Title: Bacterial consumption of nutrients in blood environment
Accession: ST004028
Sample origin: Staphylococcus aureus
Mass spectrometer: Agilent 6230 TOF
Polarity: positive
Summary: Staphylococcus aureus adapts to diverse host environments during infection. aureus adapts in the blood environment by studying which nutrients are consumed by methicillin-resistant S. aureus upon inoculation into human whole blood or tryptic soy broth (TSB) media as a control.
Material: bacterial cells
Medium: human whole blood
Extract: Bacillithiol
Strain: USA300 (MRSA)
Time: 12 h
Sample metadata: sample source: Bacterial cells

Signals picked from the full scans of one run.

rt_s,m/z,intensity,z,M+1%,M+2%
247,191.068,7.9e3,-,-,-
248,807.573,2.1e4,-,-,-
248,267.084,1.7e4,-,-,-
248,245.096,1.5e4,-,-,-
248,308.104,8.2e3,-,-,-
249,527.161,1.5e4,-,-,-
249,57.070,1.4e4,-,-,-
249,190.080,1.2e4,-,-,-
249,296.144,1.1e4,-,-,-
249,319.238,9.7e3,-,-,-
250,87.055,3.3e4,-,-,-
250,719.085,2.2e4,-,-,-
250,575.486,1.1e4,-,-,-
250,539.371,8.7e3,-,-,-
251,806.569,3.9e4,-,-,-
251,808.584,3.2e4,-,-,-
251,96.044,2.7e4,-,-,-
251,385.299,2.0e4,-,-,-
251,408.342,1.1e4,-,-,-
251,441.253,8.8e3,-,-,-
251,169.099,8.1e3,-,-,-
252,397.227,1.0e4,-,-,-
252,540.445,8.4e3,-,-,-
252,925.398,8.1e3,-,-,-
253,269.109,1.6e4,-,-,-
253,140.031,9.1e3,-,-,-
254,130.088,1.0e4,-,-,-
254,423.229,8.9e3,-,-,-
254,741.068,8.5e3,-,-,-
255,620.407,1.9e4,1,55,-
255,553.151,1.6e4,-,-,-
255,452.384,9.5e3,-,-,-
256,239.228,4.5e4,1,17,-
256,809.588,1.6e4,-,-,-
256,541.242,1.2e4,-,-,-
256,572.155,7.8e3,-,-,-
257,69.045,2.8e4,-,-,-
257,540.214,1.4e4,-,-,-
257,556.443,9.4e3,-,-,-
257,542.221,8.9e3,-,-,-
259,151.091,3.9e4,-,-,-
259,185.160,1.9e4,-,-,-
259,490.999,1.6e4,-,-,-
259,191.063,1.4e4,-,-,-
259,527.435,9.8e3,-,-,-
259,450.409,8.0e3,-,-,-
260,78.091,3.2e4,-,-,-
260,766.560,1.1e4,-,-,-
260,454.354,1.1e4,-,-,-
261,90.090,1.7e4,-,-,-
261,393.251,1.7e4,-,-,-
261,749.297,1.2e4,-,-,-
261,372.308,1.0e4,-,-,-
261,228.201,9.2e3,-,-,-
261,497.270,8.0e3,-,-,-
261,235.147,7.7e3,-,-,-
263,298.102,4.1e4,1,21,-
263,81.988,3.0e4,-,-,-
263,369.261,1.3e4,-,-,-
263,820.532,1.2e4,1,58,-
263,356.290,9.1e3,-,-,-
264,65.019,4.7e4,-,-,-
264,804.553,2.4e4,-,-,-
264,165.107,1.1e4,-,-,-
264,125.066,1.0e4,-,-,-
264,794.595,1.0e4,-,-,-
265,464.352,1.2e4,-,-,-
266,267.083,3.2e4,-,-,-
266,245.098,1.5e4,-,-,-
266,416.050,1.4e4,-,-,-
266,308.107,1.2e4,-,-,-
266,190.066,1.1e4,-,-,-
266,423.235,8.0e3,-,-,-
266,319.236,8.0e3,-,-,-
266,365.178,7.8e3,-,-,-
267,283.057,2.0e4,-,-,-
267,805.556,1.2e4,-,-,-
267,756.554,8.7e3,-,-,-
267,511.175,8.3e3,-,-,-
269,1128.493,8.9e3,-,-,-
269,466.337,8.8e3,-,-,-
269,681.484,8.6e3,-,-,-
270,271.101,1.8e4,-,-,-
270,229.144,1.1e4,-,-,-
270,114.082,9.9e3,-,-,-
271,520.345,1.3e4,-,-,-
271,393.024,1.3e4,-,-,-
271,572.155,1.0e4,-,-,-
271,822.543,9.6e3,-,-,-
271,525.291,8.9e3,-,-,-
271,141.136,7.7e3,-,-,-
272,785.588,2.8e4,-,-,-
272,514.140,2.3e4,1,23,-
272,497.267,1.1e4,-,-,-
272,293.176,9.4e3,-,-,-
272,472.338,8.5e3,-,-,-
272,580.324,8.5e3,-,-,-
272,282.129,8.4e3,-,-,-
273,464.346,1.3e4,-,-,-
273,413.312,1.2e4,-,-,-
273,341.264,1.1e4,-,-,-
274,82.034,4.0e4,-,-,-
274,394.253,1.6e4,-,-,-
274,92.071,1.5e4,-,-,-
274,371.275,1.2e4,-,-,-
274,624.363,1.1e4,1,57,-
274,136.119,9.6e3,-,-,-
274,483.408,7.8e3,-,-,-
275,111.065,3.1e4,-,-,-
275,406.335,3.0e4,-,-,-
275,393.253,2.9e4,-,-,-
275,186.060,2.9e4,-,-,-
275,155.053,2.8e4,-,-,-
275,526.435,2.7e4,-,-,-
275,210.120,1.0e4,-,-,-
275,475.106,8.7e3,-,-,-
275,142.949,8.0e3,-,-,-
276,796.530,3.1e4,1,46,-
276,168.115,1.8e4,-,-,-
276,422.307,1.8e4,-,-,-
276,458.376,1.1e4,-,-,-
276,722.504,8.1e3,-,-,-
276,470.367,7.8e3,-,-,-
277,491.306,1.1e4,-,-,-
277,218.161,7.7e3,-,-,-
278,473.107,4.4e4,1,27,-
278,272.261,3.3e4,1,22,-
278,178.127,3.2e4,-,-,-
278,133.131,2.9e4,-,-,-
278,360.982,1.4e4,-,-,-
278,657.324,1.3e4,-,-,-
278,169.094,1.1e4,-,-,-
278,568.191,8.5e3,-,-,-
278,314.234,8.2e3,-,-,-
278,732.553,8.2e3,-,-,-
279,417.045,4.5e4,1,21,-
279,355.285,2.9e4,-,-,-
280,146.981,2.8e4,-,-,-
280,358.985,2.0e4,-,-,-
280,108.042,1.6e4,-,-,-
280,530.136,9.5e3,-,-,-
280,226.156,8.2e3,-,-,-
281,136.115,1.1e4,-,-,-
281,98.008,9.3e3,-,-,-
282,212.146,1.2e4,-,-,-
282,110.062,1.1e4,-,-,-
282,575.473,1.1e4,-,-,-
282,416.310,9.1e3,-,-,-
283,726.409,1.5e4,1,48,-
283,344.238,1.2e4,-,-,-
283,210.120,1.1e4,-,-,-
283,452.387,8.8e3,-,-,-
284,88.022,3.6e4,-,-,-
284,561.236,1.3e4,-,-,-
284,310.207,1.3e4,-,-,-
284,996.416,1.0e4,-,-,-
284,930.550,8.5e3,-,-,-
285,136.062,2.9e4,-,-,-
285,771.171,1.7e4,1,45,-
285,162.144,1.1e4,-,-,-
285,736.220,1.1e4,-,-,-
285,1128.493,8.6e3,-,-,-
285,897.450,8.0e3,-,-,-
286,676.235,4.7e4,1,41,-
286,674.219,4.3e4,1,45,-
286,747.273,2.7e4,1,49,-
286,820.267,2.3e4,1,49,-
286,968.290,1.8e4,1,52,-
286,803.242,1.6e4,1,51,-
286,953.510,1.6e4,1,63,-
286,1024.352,1.6e4,1,71,46
286,1074.470,1.4e4,1,67,-
286,700.140,1.4e4,-,-,-
286,797.252,1.3e4,1,62,-
286,964.299,1.3e4,1,66,-
286,327.160,1.2e4,-,-,-
286,238.042,1.2e4,-,-,-
286,690.114,1.0e4,-,-,-
286,735.264,9.7e3,-,-,-
286,193.090,9.1e3,-,-,-
286,669.186,7.9e3,-,-,-
287,881.279,1.9e4,1,61,-
287,674.137,1.8e4,1,44,41
287,300.214,9.6e3,-,-,-
287,185.157,7.8e3,-,-,-
290,165.107,9.5e3,-,-,-
290,293.171,9.1e3,-,-,-
291,539.393,1.4e4,-,-,-
291,605.145,1.2e4,-,-,-
291,185.160,8.0e3,-,-,-
292,440.231,2.8e4,1,41,-
292,90.976,2.2e4,-,-,-
292,295.156,1.3e4,-,-,-
292,114.076,1.3e4,-,-,-
292,587.551,1.2e4,-,-,-
292,419.042,8.0e3,-,-,-
293,538.396,3.9e4,-,-,-
293,559.521,3.8e4,1,43,-
293,173.032,1.5e4,-,-,-
293,148.123,1.1e4,-,-,-
293,270.319,8.3e3,-,-,-
294,478.326,3.5e4,1,41,-
294,489.214,3.3e4,-,-,-
294,211.110,1.9e4,-,-,-
294,305.173,1.7e4,-,-,-
294,132.002,1.7e4,-,-,-
294,533.398,9.9e3,-,-,-
294,564.361,9.1e3,-,-,-
294,161.034,7.9e3,-,-,-
295,341.067,3.3e4,1,19,-
295,210.112,1.8e4,-,-,-
295,168.111,1.8e4,-,-,-
295,435.207,1.5e4,-,-,-
295,356.151,1.4e4,-,-,-
295,688.452,1.3e4,-,-,-
295,408.334,1.2e4,-,-,-
295,568.189,1.1e4,-,-,-
295,295.210,1.0e4,-,-,-
295,303.094,9.3e3,-,-,-
295,149.020,9.1e3,-,-,-
295,507.225,8.3e3,-,-,-
295,565.370,8.2e3,-,-,-
296,232.084,4.3e4,-,-,-
296,225.139,3.2e4,-,-,-
296,181.107,2.0e4,-,-,-
296,212.141,1.7e4,-,-,-
296,287.104,1.5e4,-,-,-
296,108.079,1.4e4,-,-,-
296,575.471,1.2e4,-,-,-
296,250.180,1.2e4,-,-,-
296,476.334,1.1e4,-,-,-
297,428.377,4.6e4,-,-,-
297,368.429,2.5e4,1,35,-
297,204.128,1.0e4,-,-,-
297,131.962,1.0e4,-,-,-
297,490.226,9.7e3,-,-,-
297,421.240,9.5e3,-,-,-
297,397.227,9.2e3,-,-,-
298,197.121,2.7e4,-,-,-
298,429.374,1.6e4,-,-,-
298,405.115,1.3e4,-,-,-
298,80.992,1.1e4,-,-,-
298,452.381,1.1e4,-,-,-
298,394.250,1.1e4,-,-,-
298,624.354,1.0e4,-,-,-
298,141.091,1.0e4,-,-,-
298,407.339,9.9e3,-,-,-
298,497.260,9.6e3,-,-,-
298,369.263,7.9e3,-,-,-
299,204.034,2.2e4,-,-,-
299,411.052,1.9e4,1,31,-
299,450.357,1.8e4,-,-,-
299,189.063,1.2e4,-,-,-
299,209.114,1.1e4,-,-,-
299,229.087,1.0e4,-,-,-
299,165.102,9.1e3,-,-,-
299,80.948,7.7e3,-,-,-
299,279.157,7.6e3,-,-,-
300,448.346,4.4e4,1,32,-
300,364.071,1.4e4,-,-,-
300,832.585,1.3e4,1,59,-
300,881.358,1.1e4,-,-,-
300,619.173,1.1e4,-,-,-
300,458.365,8.6e3,-,-,-
301,273.179,1.1e4,-,-,-
301,125.067,7.8e3,-,-,-
302,179.099,3.2e4,-,-,-
302,798.542,1.7e4,1,46,-
302,104.105,1.1e4,-,-,-
302,824.558,9.8e3,-,-,-
302,103.086,9.0e3,-,-,-
302,430.312,7.8e3,-,-,-
303,366.146,1.1e4,-,-,-
303,187.145,9.9e3,-,-,-
304,446.092,2.4e4,-,-,-
304,312.366,8.6e3,-,-,-
304,194.049,8.3e3,-,-,-
304,230.250,8.2e3,-,-,-
305,114.070,1.9e4,-,-,-
305,402.356,1.7e4,-,-,-
305,372.314,1.1e4,-,-,-
305,580.321,8.0e3,-,-,-
306,328.289,3.6e4,1,26,-
306,458.373,9.0e3,-,-,-
306,527.123,8.1e3,-,-,-
307,142.091,1.8e4,-,-,-
307,318.171,1.6e4,-,-,-
307,828.535,1.2e4,1,57,-
307,768.578,1.1e4,-,-,-
307,514.210,8.7e3,-,-,-
307,238.094,8.3e3,-,-,-
308,810.600,4.0e4,1,52,38
308,787.614,3.9e4,1,39,-
308,221.097,3.2e4,-,-,-
308,178.011,2.2e4,-,-,-
308,624.375,2.1e4,1,48,-
308,286.276,1.9e4,-,-,-
308,355.123,1.7e4,-,-,-
308,482.098,1.7e4,-,-,-
308,328.147,1.7e4,-,-,-
308,333.035,1.6e4,-,-,-
308,815.697,1.6e4,1,60,-
308,310.204,1.4e4,-,-,-
308,219.042,9.6e3,-,-,-
309,680.491,3.4e4,1,49,20
309,226.146,2.8e4,-,-,-
309,386.175,2.6e4,-,-,-
309,364.118,2.2e4,-,-,-
309,654.212,2.2e4,1,31,-
309,212.134,2.1e4,-,-,-
309,172.002,1.7e4,-,-,-
309,532.236,1.2e4,-,-,-
309,467.125,1.2e4,-,-,-
309,70.029,1.1e4,-,-,-
309,744.581,9.9e3,1,54,74
309,370.173,9.6e3,-,-,-
309,279.140,9.1e3,-,-,-
309,107.049,8.9e3,-,-,-
309,227.084,8.8e3,-,-,-
309,103.056,8.5e3,-,-,-
309,556.411,8.0e3,-,-,-
310,445.143,3.2e4,-,-,-
310,209.105,3.2e4,-,-,-
310,526.248,2.2e4,1,37,-
310,222.104,2.1e4,-,-,-
310,418.374,1.6e4,-,-,-
310,280.144,1.5e4,-,-,-
310,549.085,1.5e4,3,53,-
310,202.219,1.1e4,-,-,-
310,131.051,9.5e3,-,-,-
310,178.070,8.6e3,-,-,-
310,388.249,8.1e3,-,-,-
311,294.211,3.6e4,-,-,-
311,263.090,1.9e4,-,-,-
311,374.042,1.1e4,-,-,-
311,288.290,1.0e4,-,-,-
311,678.124,8.5e3,-,-,-
311,233.116,8.3e3,-,-,-
312,136.071,4.2e4,-,-,-
312,352.060,2.9e4,-,-,-
312,251.075,2.2e4,-,-,-
312,214.256,1.3e4,-,-,-
312,320.241,9.3e3,-,-,-
312,455.096,7.9e3,-,-,-
313,165.057,3.4e4,-,-,-
313,305.198,2.9e4,-,-,-
313,656.143,2.3e4,-,-,-
313,119.016,1.7e4,-,-,-
313,576.215,1.5e4,-,-,-
313,515.269,1.4e4,-,-,-
314,376.300,3.3e4,-,-,-
314,256.303,9.2e3,-,-,-
315,659.142,4.1e4,1,29,-
315,966.221,2.3e4,1,44,-
315,322.112,2.2e4,-,-,-
315,653.135,1.7e4,-,-,-
316,294.206,4.4e4,-,-,-
316,87.093,4.1e4,-,-,-
316,646.507,3.6e4,1,44,-
316,56.050,3.4e4,-,-,-
316,675.544,2.6e4,-,-,-
316,492.267,2.5e4,-,-,-
316,729.592,1.6e4,-,-,-
316,645.191,1.6e4,-,-,-
316,664.464,1.5e4,-,-,-
316,681.124,1.5e4,-,-,-
316,747.269,1.5e4,-,-,-
316,524.381,1.4e4,-,-,-
316,667.170,1.2e4,-,-,-
316,416.303,9.9e3,-,-,-
316,295.213,9.1e3,-,-,-
316,510.226,9.0e3,-,-,-
316,369.246,8.7e3,-,-,-
317,138.091,4.7e4,-,-,-
317,55.054,4.7e4,-,-,-
317,57.059,2.5e4,-,-,-
317,272.198,2.3e4,-,-,-
317,430.248,2.3e4,1,29,-
317,147.097,1.8e4,-,-,-
317,632.493,1.8e4,-,-,-
317,496.114,1.3e4,-,-,-
317,369.251,9.8e3,-,-,-
318,302.201,4.9e4,-,-,-
318,158.095,4.0e4,-,-,-
318,316.217,3.9e4,-,-,-
318,129.067,3.6e4,-,-,-
318,312.217,1.4e4,-,-,-
319,146.981,3.3e4,-,-,-
319,76.039,3.1e4,-,-,-
319,299.177,2.5e4,-,-,-
319,244.161,2.3e4,-,-,-
319,175.121,1.3e4,-,-,-
319,131.962,1.1e4,-,-,-
319,780.548,1.1e4,1,54,-
320,201.143,4.0e4,-,-,-
320,381.215,3.7e4,-,-,-
320,250.229,3.1e4,-,-,-
320,284.211,2.8e4,-,-,-
320,186.116,1.9e4,-,-,-
320,624.343,8.7e3,-,-,-
